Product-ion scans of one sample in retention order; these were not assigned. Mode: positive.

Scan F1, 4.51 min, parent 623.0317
- STRONG (> 20 %): 393.9642	455.9833	475.9903	477.9858	540.0040	558.0154	623.0317
- MEDIUM (5–20 %): 269.9246	289.9319	290.9160	331.9447	351.9510	353.9477	413.9710	415.9662	457.9782	541.0059
- WEAK (≤ 5 %): 125.9690	274.9211	287.9358	291.9274	311.9375	329.9482	333.9403	349.9567	373.9583	395.9591	478.9837

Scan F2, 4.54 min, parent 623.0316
- STRONG (> 20 %): 393.9637	455.9822	475.9897	477.9851	540.0040	558.0142	623.0315
- MEDIUM (5–20 %): 269.9240	289.9319	331.9442	351.9516	413.9708	415.9669	457.9786	541.0076
- WEAK (≤ 5 %): 125.9687	287.9361	290.9161	291.9282	329.9489	333.9402	353.9473	373.9561	395.9587	478.9845

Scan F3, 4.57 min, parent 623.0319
- STRONG (> 20 %): 393.9639	455.9832	475.9898	477.9857	540.0037	558.0149	623.0313
- MEDIUM (5–20 %): 269.9241	287.9357	289.9314	329.9482	331.9450	351.9512	353.9466	373.9566	395.9601	413.9711	415.9660	457.9789	541.0050
- WEAK (≤ 5 %): 125.9689	290.9165	291.9268	311.9369	333.9403	349.9564	352.9358	478.9844

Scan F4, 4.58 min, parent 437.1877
- STRONG (> 20 %): 437.1898
- MEDIUM (5–20 %): 130.9780	221.1018	268.0849	303.1092

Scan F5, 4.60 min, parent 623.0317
- STRONG (> 20 %): 393.9635	455.9828	475.9897	477.9853	540.0040	558.0151	623.0312
- MEDIUM (5–20 %): 269.9244	287.9358	289.9315	290.9164	291.9268	331.9440	351.9512	353.9473	413.9707	415.9660	457.9788	541.0069
- WEAK (≤ 5 %): 125.9686	309.9422	311.9366	329.9495	333.9407	349.9550	373.9566	395.9599	478.9832

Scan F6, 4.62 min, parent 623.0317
- STRONG (> 20 %): 393.9640	455.9833	475.9899	477.9855	540.0038	558.0154	623.0317
- MEDIUM (5–20 %): 289.9325	331.9450	351.9521	373.9577	413.9719	415.9661	457.9796	541.0063
- WEAK (≤ 5 %): 125.9684	269.9249	274.9203	287.9358	290.9158	291.9279	329.9492	333.9411	349.9560	353.9471	391.9700	395.9594	411.9735

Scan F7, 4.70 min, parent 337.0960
- STRONG (> 20 %): 112.9671	116.9584	130.9778	167.0052	205.0195	308.0796	309.0815

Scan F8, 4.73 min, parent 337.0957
- STRONG (> 20 %): 130.9820	138.9853	148.9899	167.0054	205.0208	308.0872

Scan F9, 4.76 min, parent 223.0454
- STRONG (> 20 %): 190.9829	207.0157	208.9951	209.9955
- MEDIUM (5–20 %): 98.9497	112.9720	118.9703	130.9805	132.9384	148.9911	151.0003	166.9841	168.9644	169.0140	180.9601	191.9858	206.9722	210.9896

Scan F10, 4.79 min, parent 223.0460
- STRONG (> 20 %): 190.9839	207.0156	208.9950	209.9994
- MEDIUM (5–20 %): 79.0248	132.9913	148.9937	151.0047	169.0177	189.0036	198.9749	208.0190	214.9659

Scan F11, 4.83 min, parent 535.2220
- STRONG (> 20 %): 405.1545	461.1839	462.1816	479.1932
- MEDIUM (5–20 %): 167.0032	406.1556	423.1669	443.1721	444.1752	463.1861
- WEAK (≤ 5 %): 136.0546	169.1181	226.1354	245.1112	367.1396	389.2102	424.1682

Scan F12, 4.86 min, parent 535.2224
- STRONG (> 20 %): 405.1576	423.1674	443.1673	461.1837	462.1852	479.1954
- MEDIUM (5–20 %): 130.9796	148.9890	369.1373	406.1632	444.1772	463.1779	480.2033
- WEAK (≤ 5 %): 129.0792	385.1431

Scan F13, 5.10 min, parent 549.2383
- STRONG (> 20 %): 419.1747	457.1916	475.1982	476.2013
- MEDIUM (5–20 %): 130.9787	293.1230	401.1597	421.1718	437.1772	458.1932	477.1967	493.2103
- WEAK (≤ 5 %): 365.1343	493.9950

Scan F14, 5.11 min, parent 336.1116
- STRONG (> 20 %): 336.1106
- MEDIUM (5–20 %): 95.0584	130.9796	148.9919	308.0799

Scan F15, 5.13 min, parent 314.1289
- STRONG (> 20 %): 268.0848	269.0902
- MEDIUM (5–20 %): 167.0040	184.0923	205.0236	212.0896	286.0982
- WEAK (≤ 5 %): 185.0973

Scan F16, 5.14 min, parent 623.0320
- STRONG (> 20 %): 393.9644	475.9894	477.9858	540.0038	558.0145	623.0320
- MEDIUM (5–20 %): 289.9327	331.9450	351.9512	353.9486	413.9716	415.9665	455.9836	457.9792	541.0058
- WEAK (≤ 5 %): 125.9686	269.9248	274.9209	287.9350	290.9167	291.9282	311.9380	329.9491	333.9414	373.9562	395.9596	559.0188

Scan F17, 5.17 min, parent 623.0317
- STRONG (> 20 %): 393.9644	455.9835	475.9903	477.9854	540.0045	558.0145	623.0312
- MEDIUM (5–20 %): 269.9250	287.9366	289.9327	290.9165	291.9279	331.9445	351.9518	413.9705	415.9664	457.9771	541.0073
- WEAK (≤ 5 %): 245.9231	311.9370	329.9491	333.9405	352.9369	353.9478	373.9552	391.9694	395.9597	478.9839

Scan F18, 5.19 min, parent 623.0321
- STRONG (> 20 %): 393.9641	475.9899	477.9852	540.0040	558.0150	623.0315
- MEDIUM (5–20 %): 287.9358	289.9316	331.9437	351.9527	353.9475	413.9708	415.9671	455.9828	457.9788	541.0062
- WEAK (≤ 5 %): 125.9682	269.9236	290.9156	291.9282	311.9382	329.9475	333.9411	352.9361	373.9559	395.9592

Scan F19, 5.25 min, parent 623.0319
- STRONG (> 20 %): 393.9638	455.9834	475.9903	477.9858	540.0040	558.0146	623.0314
- MEDIUM (5–20 %): 289.9323	331.9444	351.9516	413.9709	415.9668	457.9777	541.0067
- WEAK (≤ 5 %): 125.9682	269.9244	287.9371	290.9158	291.9286	311.9378	329.9477	333.9400	353.9464	373.9553	395.9607	559.0175

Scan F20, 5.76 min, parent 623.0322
- STRONG (> 20 %): 393.9637	455.9841	475.9901	477.9852	540.0047	558.0150	623.0316
- MEDIUM (5–20 %): 269.9260	289.9327	290.9160	331.9449	351.9515	353.9480	373.9581	413.9698	415.9666	457.9787	541.0085
- WEAK (≤ 5 %): 125.9685	245.9233	287.9366	291.9271	309.9415	329.9487	333.9407	395.9588	478.9836

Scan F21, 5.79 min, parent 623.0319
- STRONG (> 20 %): 393.9638	455.9822	475.9897	477.9858	540.0043	558.0152	623.0317
- MEDIUM (5–20 %): 269.9245	289.9325	291.9265	331.9448	351.9512	395.9607	413.9705	415.9659	457.9793	541.0065
- WEAK (≤ 5 %): 125.9680	274.9193	287.9357	290.9159	311.9372	329.9475	333.9409	353.9476	373.9574	478.9822	559.0187

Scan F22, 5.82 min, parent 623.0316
- STRONG (> 20 %): 393.9648	475.9904	477.9853	540.0041	558.0155	623.0323
- MEDIUM (5–20 %): 269.9240	287.9370	289.9315	331.9447	351.9527	413.9709	415.9676	455.9827	457.9791	541.0065
- WEAK (≤ 5 %): 125.9677	290.9163	291.9294	311.9368	329.9483	333.9387	349.9562	352.9366	353.9477	373.9574	391.9688	395.9614

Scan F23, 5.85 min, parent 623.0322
- STRONG (> 20 %): 393.9637	455.9825	475.9902	477.9853	540.0039	558.0149	623.0316
- MEDIUM (5–20 %): 269.9240	289.9316	331.9448	351.9510	353.9479	373.9569	413.9720	415.9665	457.9789	541.0068
- WEAK (≤ 5 %): 125.9686	287.9368	290.9159	291.9277	292.9120	311.9365	329.9483	391.9677	395.9591	478.9869

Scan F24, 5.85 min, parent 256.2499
- STRONG (> 20 %): 256.2500
- MEDIUM (5–20 %): 74.0342	88.0489	93.0430	102.0657	130.9783

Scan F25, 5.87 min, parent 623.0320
- STRONG (> 20 %): 393.9634	455.9822	475.9902	477.9855	540.0040	558.0154	623.0315
- MEDIUM (5–20 %): 125.9684	269.9250	289.9326	290.9156	331.9452	351.9523	413.9706	415.9674	457.9783	541.0056
- WEAK (≤ 5 %): 287.9367	311.9382	329.9500	333.9388	349.9557	353.9467	371.9624	373.9560	391.9691	395.9602	478.9857

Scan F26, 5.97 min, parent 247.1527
- STRONG (> 20 %): 124.0637	148.0659
- MEDIUM (5–20 %): 66.0051	107.0352	120.0568	125.0660	154.0555	165.0950

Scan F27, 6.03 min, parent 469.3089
- STRONG (> 20 %): 469.3091
- WEAK (≤ 5 %): 235.1135	451.2532

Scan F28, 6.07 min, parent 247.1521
- STRONG (> 20 %): 124.0640	148.0675
- MEDIUM (5–20 %): 107.0347	120.0561	154.0541	165.0961
- WEAK (≤ 5 %): 98.0366	172.0946

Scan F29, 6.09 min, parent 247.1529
- STRONG (> 20 %): 124.0637	148.0658
- MEDIUM (5–20 %): 83.0334	98.0355	103.0277	107.0344	120.0554	125.0673	154.0531	165.0919
- WEAK (≤ 5 %): 189.0952

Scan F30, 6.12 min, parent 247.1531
- STRONG (> 20 %): 124.0637
- MEDIUM (5–20 %): 83.0348	98.0355	107.0369	120.0580	148.0648	154.0523
- WEAK (≤ 5 %): 66.0053	125.0666	165.0947

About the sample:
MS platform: impact HD
Run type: pooled QC
Data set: Human Skin Microbiome Isolates
Tags: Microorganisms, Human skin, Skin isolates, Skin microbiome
